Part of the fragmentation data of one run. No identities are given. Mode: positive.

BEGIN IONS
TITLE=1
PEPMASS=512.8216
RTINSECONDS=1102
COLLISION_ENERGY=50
228.4224 999
273.6473 466
511.0347 436
359.8004 384
END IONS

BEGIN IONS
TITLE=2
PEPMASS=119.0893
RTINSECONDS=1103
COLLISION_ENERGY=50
73.0839 999
77.1076 252
91.0546 251
74.0598 248
END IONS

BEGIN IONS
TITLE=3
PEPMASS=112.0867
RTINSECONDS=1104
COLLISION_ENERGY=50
95.0605 999
112.0864 802
84.0808 329
70.0652 254
83.0606 185
END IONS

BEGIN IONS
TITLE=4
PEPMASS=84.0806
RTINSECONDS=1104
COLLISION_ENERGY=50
84.0806 999
56.0494 235
END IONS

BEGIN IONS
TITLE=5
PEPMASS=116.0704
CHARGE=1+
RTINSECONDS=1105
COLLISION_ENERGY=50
70.0650 999
116.0705 236
END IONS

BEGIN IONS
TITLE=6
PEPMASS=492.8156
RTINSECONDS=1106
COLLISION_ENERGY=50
228.4058 999
228.4311 641
54.6986 534
340.1918 496
63.5636 432
478.4210 427
END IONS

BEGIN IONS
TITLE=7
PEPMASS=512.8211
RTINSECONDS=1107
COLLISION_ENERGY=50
228.4036 999
228.4353 528
115.5644 264
158.1844 250
340.9435 238
62.2263 236
200.2543 229
91.3627 229
70.4616 220
103.1889 214
END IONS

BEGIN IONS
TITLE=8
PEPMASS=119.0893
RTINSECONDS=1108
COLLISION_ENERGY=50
73.0841 999
72.0808 462
41.3297 235
41.4363 231
55.8534 230
65.1221 220
42.4320 213
70.2979 213
END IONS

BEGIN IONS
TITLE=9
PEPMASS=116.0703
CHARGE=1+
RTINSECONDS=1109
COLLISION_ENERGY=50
70.0650 999
116.0704 239
END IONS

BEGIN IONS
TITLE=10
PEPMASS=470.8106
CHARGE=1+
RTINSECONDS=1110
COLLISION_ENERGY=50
228.4073 999
286.6802 252
53.8044 241
275.4503 225
299.4307 212
80.4328 192
END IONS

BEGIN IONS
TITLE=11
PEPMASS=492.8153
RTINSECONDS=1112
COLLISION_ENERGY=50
228.4174 999
316.7991 131
226.2468 127
52.5476 123
54.4654 119
119.3309 116
60.1591 114
114.7541 109
147.7232 106
END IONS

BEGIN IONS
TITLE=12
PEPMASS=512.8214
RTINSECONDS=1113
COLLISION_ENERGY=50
228.4180 999
101.5312 201
239.9970 187
104.8571 177
61.7872 175
84.8937 167
71.5981 164
65.5882 161
END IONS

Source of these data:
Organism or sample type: Escherichia coli
Mass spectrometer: Thermo Orbitrap Exploris 240
Material: culture supernatant
Time: 2 h
Dose: 4x MIC
Strain: clinical isolate
Study: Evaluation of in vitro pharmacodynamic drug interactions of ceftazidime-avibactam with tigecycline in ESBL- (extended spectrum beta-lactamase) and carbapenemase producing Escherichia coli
